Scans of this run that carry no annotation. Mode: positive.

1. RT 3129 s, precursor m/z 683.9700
267.058 (6), 324.960 (4), 341.095 (50), 355.090 (20), 358.840 (4), 429.027 (100), 488.919 (13), 626.961 (24), 628.866 (50), 629.935 (9), 646.840 (10), 664.662 (6), 665.363 (29), 666.403 (9)

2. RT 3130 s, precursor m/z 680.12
486.799 (8), 567.108 (5), 623.203 (5), 626.913 (40), 644.683 (4), 661.008 (5), 662.745 (21), 663.425 (100), 670.041 (7)

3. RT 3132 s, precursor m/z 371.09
116.965 (4), 194.989 (40), 268.863 (9), 295.054 (13), 311.058 (25), 328.938 (100), 330.001 (5), 353.026 (24)

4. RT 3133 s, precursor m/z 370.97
194.928 (20), 268.995 (5), 294.955 (6), 310.938 (18), 328.994 (100), 353.067 (13)

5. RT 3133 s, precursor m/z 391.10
112.998 (8), 148.949 (100), 166.970 (24), 278.960 (39), 372.039 (17)

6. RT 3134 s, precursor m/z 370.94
194.944 (29), 268.979 (7), 295.037 (10), 311.015 (23), 328.967 (100), 353.088 (19)

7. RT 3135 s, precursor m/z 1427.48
1146.351 (9), 1174.744 (10), 1332.523 (18), 1340.233 (11), 1343.032 (26), 1353.092 (18), 1365.472 (12), 1367.070 (15), 1381.916 (9), 1383.661 (13), 1385.106 (50), 1387.788 (19), 1389.191 (98), 1390.876 (20), 1394.703 (9), 1398.297 (15), 1402.209 (22), 1402.861 (57), 1404.404 (100), 1405.432 (30), 1406.253 (86), 1407.502 (9)

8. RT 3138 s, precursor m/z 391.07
112.962 (6), 148.939 (100), 167.004 (27), 260.784 (9), 278.975 (38), 371.990 (19)

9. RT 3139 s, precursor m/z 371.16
133.025 (100), 154.888 (5), 177.039 (41), 220.997 (5), 239.144 (7), 264.825 (6), 283.210 (27), 286.966 (13), 309.363 (7), 312.246 (5), 327.114 (20), 328.983 (21), 353.153 (43)

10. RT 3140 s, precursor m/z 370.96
194.960 (29), 268.971 (5), 295.044 (9), 311.037 (20), 329.006 (100), 352.997 (19)

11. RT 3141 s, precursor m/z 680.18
486.988 (13), 623.039 (5), 626.891 (41), 644.758 (7), 661.414 (7), 662.878 (21), 663.498 (100), 669.867 (5)

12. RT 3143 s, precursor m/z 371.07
195.077 (38), 268.871 (8), 294.957 (11), 310.952 (26), 329.015 (100), 352.972 (23)

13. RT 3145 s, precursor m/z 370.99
133.041 (5), 177.032 (5), 195.046 (23), 268.927 (4), 295.010 (8), 310.938 (18), 329.012 (100), 352.994 (12)

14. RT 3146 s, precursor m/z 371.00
195.006 (31), 268.826 (6), 294.941 (11), 310.951 (26), 329.009 (100), 353.039 (17)

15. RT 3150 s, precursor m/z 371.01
132.985 (14), 177.138 (16), 195.019 (19), 268.943 (4), 294.909 (5), 310.942 (26), 329.022 (100), 353.087 (10)

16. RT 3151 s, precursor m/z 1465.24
1056.586 (22), 1275.522 (68), 1285.433 (74), 1327.757 (29), 1336.095 (78), 1356.378 (93), 1362.158 (60), 1383.014 (61), 1383.988 (66), 1390.189 (79), 1398.426 (63), 1404.853 (24), 1414.224 (100), 1428.455 (36), 1429.538 (31), 1433.848 (44), 1438.655 (33), 1440.239 (54), 1443.064 (79), 1447.080 (24), 1448.925 (20), 1454.413 (29)

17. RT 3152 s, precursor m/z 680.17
486.914 (6), 623.231 (5), 626.897 (43), 644.810 (7), 661.454 (5), 662.678 (19), 663.369 (100), 669.842 (6)

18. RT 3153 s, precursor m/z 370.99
194.956 (29), 268.950 (7), 294.981 (10), 310.972 (23), 329.034 (100), 352.983 (17)

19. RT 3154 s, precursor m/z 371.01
195.011 (40), 268.818 (10), 295.052 (13), 310.953 (27), 328.948 (100), 353.017 (26)

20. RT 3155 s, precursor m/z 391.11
112.973 (6), 148.951 (100), 166.976 (26), 260.743 (10), 278.971 (39), 371.969 (17)

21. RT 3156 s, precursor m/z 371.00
194.934 (22), 268.993 (4), 294.989 (6), 310.929 (19), 328.969 (100), 353.067 (11)

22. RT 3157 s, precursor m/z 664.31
551.452 (12), 552.370 (35), 607.495 (20), 608.377 (100)

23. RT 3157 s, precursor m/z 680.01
486.986 (7), 567.259 (7), 623.056 (13), 627.057 (35), 632.978 (6), 644.560 (5), 649.032 (5), 660.336 (4), 661.350 (26), 662.633 (17), 663.322 (100), 666.713 (5), 669.819 (10)

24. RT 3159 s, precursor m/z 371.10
194.937 (26), 268.975 (6), 295.018 (10), 311.074 (23), 328.932 (100), 353.039 (22)

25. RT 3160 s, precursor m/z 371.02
194.991 (40), 268.938 (8), 295.039 (12), 311.021 (25), 328.942 (100), 352.984 (26)

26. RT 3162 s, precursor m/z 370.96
194.954 (24), 268.902 (5), 294.938 (7), 311.001 (21), 328.986 (100), 353.076 (14)

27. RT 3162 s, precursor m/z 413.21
170.970 (9), 189.013 (9), 216.915 (39), 217.957 (34), 219.034 (4), 301.124 (100), 302.189 (7), 370.889 (4), 393.946 (9), 395.147 (10)

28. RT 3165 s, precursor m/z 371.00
194.963 (29), 268.900 (6), 294.945 (9), 310.932 (20), 329.029 (100), 353.058 (17)

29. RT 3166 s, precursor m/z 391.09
113.059 (7), 148.941 (100), 166.904 (26), 259.970 (4), 260.815 (10), 279.051 (40), 371.952 (16)

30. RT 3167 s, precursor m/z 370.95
195.004 (21), 268.953 (5), 294.984 (7), 311.026 (20), 328.969 (100), 353.043 (15)

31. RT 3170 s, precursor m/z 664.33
551.442 (13), 552.264 (34), 607.477 (19), 608.324 (100)

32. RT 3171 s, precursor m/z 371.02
195.028 (40), 268.802 (9), 295.004 (13), 310.974 (28), 328.950 (100), 352.940 (26)

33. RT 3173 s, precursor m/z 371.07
133.016 (19), 177.085 (20), 195.066 (21), 221.076 (5), 237.026 (4), 265.167 (4), 283.104 (8), 311.078 (20), 327.232 (7), 329.008 (100), 352.319 (5), 353.132 (9)

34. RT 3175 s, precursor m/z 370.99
195.029 (30), 268.925 (7), 295.013 (11), 311.048 (21), 328.952 (100), 353.097 (17)

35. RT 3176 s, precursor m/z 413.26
170.884 (7), 188.916 (9), 216.946 (33), 218.056 (26), 301.209 (100), 302.159 (7), 371.165 (5), 394.113 (4), 395.129 (8)

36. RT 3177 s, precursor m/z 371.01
194.969 (37), 268.873 (8), 294.931 (12), 310.945 (25), 329.014 (100), 352.970 (25)

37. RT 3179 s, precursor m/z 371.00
133.101 (100), 177.105 (69), 195.103 (25), 221.162 (30), 236.906 (5), 265.096 (30), 277.230 (11), 283.098 (59), 309.085 (9), 311.070 (13), 315.386 (17), 327.129 (18), 329.081 (86), 335.201 (5), 352.365 (5), 353.117 (41), 360.992 (6)

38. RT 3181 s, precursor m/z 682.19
486.899 (7), 626.952 (34), 627.999 (6), 644.828 (7), 663.217 (14), 664.340 (100)

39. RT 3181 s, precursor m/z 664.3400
551.316 (15), 552.303 (38), 607.422 (35), 608.293 (100)

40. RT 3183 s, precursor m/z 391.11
112.951 (7), 148.976 (100), 166.902 (26), 279.023 (38), 372.000 (15)

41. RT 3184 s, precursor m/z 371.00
133.006 (99), 160.815 (7), 175.201 (4), 177.052 (100), 194.928 (30), 221.238 (28), 230.148 (7), 239.056 (28), 265.006 (18), 283.116 (30), 288.051 (10), 309.130 (8), 310.863 (13), 315.169 (10), 327.138 (26), 328.978 (44), 335.111 (9), 343.176 (8), 351.179 (11), 353.005 (35)

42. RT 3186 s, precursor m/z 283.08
88.959 (56), 133.041 (100), 177.068 (83), 195.098 (20), 221.166 (7), 239.160 (18), 265.027 (19)

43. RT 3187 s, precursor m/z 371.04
195.012 (39), 269.011 (8), 294.956 (13), 310.972 (26), 328.964 (100), 352.993 (27)

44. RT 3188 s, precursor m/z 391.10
113.014 (7), 148.936 (100), 166.986 (27), 260.708 (10), 279.091 (38), 371.981 (15)

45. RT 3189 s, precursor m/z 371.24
133.014 (10), 177.092 (11), 195.013 (19), 283.122 (4), 294.860 (5), 311.053 (16), 328.984 (100), 353.077 (13)

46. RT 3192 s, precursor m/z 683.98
266.960 (6), 340.993 (48), 355.090 (21), 358.752 (4), 429.008 (100), 430.110 (5), 488.821 (10), 626.947 (18), 628.206 (5), 628.954 (29), 629.938 (8), 646.837 (9), 665.214 (25), 666.325 (11)

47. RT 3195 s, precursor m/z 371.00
133.038 (31), 177.068 (25), 195.056 (21), 220.985 (9), 265.099 (5), 283.100 (14), 310.990 (20), 327.185 (9), 328.987 (100), 353.038 (16)

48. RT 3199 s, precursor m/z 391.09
113.051 (7), 148.942 (100), 166.990 (26), 260.723 (11), 278.962 (37), 371.958 (14)

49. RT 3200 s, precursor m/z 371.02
133.058 (11), 176.977 (8), 194.990 (21), 268.981 (4), 295.023 (6), 311.019 (17), 328.966 (100), 352.904 (16)

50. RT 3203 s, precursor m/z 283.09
88.999 (60), 133.021 (100), 177.042 (87), 195.081 (19), 221.162 (7), 239.109 (14), 265.086 (13)

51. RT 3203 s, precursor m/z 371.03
195.005 (42), 268.934 (8), 294.988 (12), 310.958 (26), 328.939 (100), 353.008 (24)

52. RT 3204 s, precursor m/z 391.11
113.034 (7), 148.969 (100), 166.912 (25), 278.973 (38), 371.948 (13)

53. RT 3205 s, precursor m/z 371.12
133.012 (18), 177.112 (19), 194.932 (20), 237.056 (6), 268.900 (5), 283.238 (5), 295.019 (5), 310.895 (21), 327.180 (7), 329.033 (100), 352.998 (20)

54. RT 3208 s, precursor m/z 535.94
281.097 (79), 298.806 (9), 502.940 (52), 517.116 (5), 518.324 (11), 518.931 (100)

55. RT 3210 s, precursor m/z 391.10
112.959 (6), 148.932 (100), 167.023 (25), 260.778 (10), 278.955 (37), 371.954 (12)

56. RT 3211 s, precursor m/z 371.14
133.075 (9), 177.073 (7), 194.965 (20), 295.046 (9), 311.027 (18), 329.000 (100), 353.103 (13)

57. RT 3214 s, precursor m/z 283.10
88.967 (67), 132.992 (100), 177.076 (94), 195.049 (23), 221.190 (7), 239.082 (17), 265.184 (15)

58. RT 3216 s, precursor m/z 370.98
132.972 (74), 177.081 (48), 194.993 (18), 221.008 (17), 239.177 (5), 265.161 (7), 268.795 (8), 283.128 (25), 287.058 (12), 310.983 (35), 315.342 (7), 325.275 (4), 327.147 (28), 329.053 (100), 350.994 (13), 352.029 (5), 353.123 (25), 354.140 (4)

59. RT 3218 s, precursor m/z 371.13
195.037 (38), 268.877 (9), 294.945 (11), 310.949 (28), 328.980 (100), 329.966 (4), 352.984 (26)

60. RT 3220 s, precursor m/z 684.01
266.958 (5), 324.983 (4), 340.981 (44), 355.045 (21), 429.016 (100), 488.927 (7), 626.897 (13), 628.968 (25), 630.015 (6), 646.726 (7), 665.254 (25), 666.291 (14)

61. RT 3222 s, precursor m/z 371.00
194.974 (20), 295.046 (6), 310.964 (19), 328.983 (100), 353.068 (12)

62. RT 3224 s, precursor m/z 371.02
194.965 (40), 268.864 (8), 295.040 (12), 311.014 (28), 328.921 (100), 352.981 (27)

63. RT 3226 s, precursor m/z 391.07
112.991 (7), 148.910 (100), 167.003 (27), 260.116 (6), 260.847 (6), 279.013 (37), 371.937 (15)

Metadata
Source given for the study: Uncultured marine microbial community
Instrument: LTQ
This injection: material: marine particulate organic matter; method: positive ionization, LTQ; setting: water column depth 140 m; extract: intact polar lipids
Title: Intact Polar Lipids from Marine Particulate Org Surface
Accession: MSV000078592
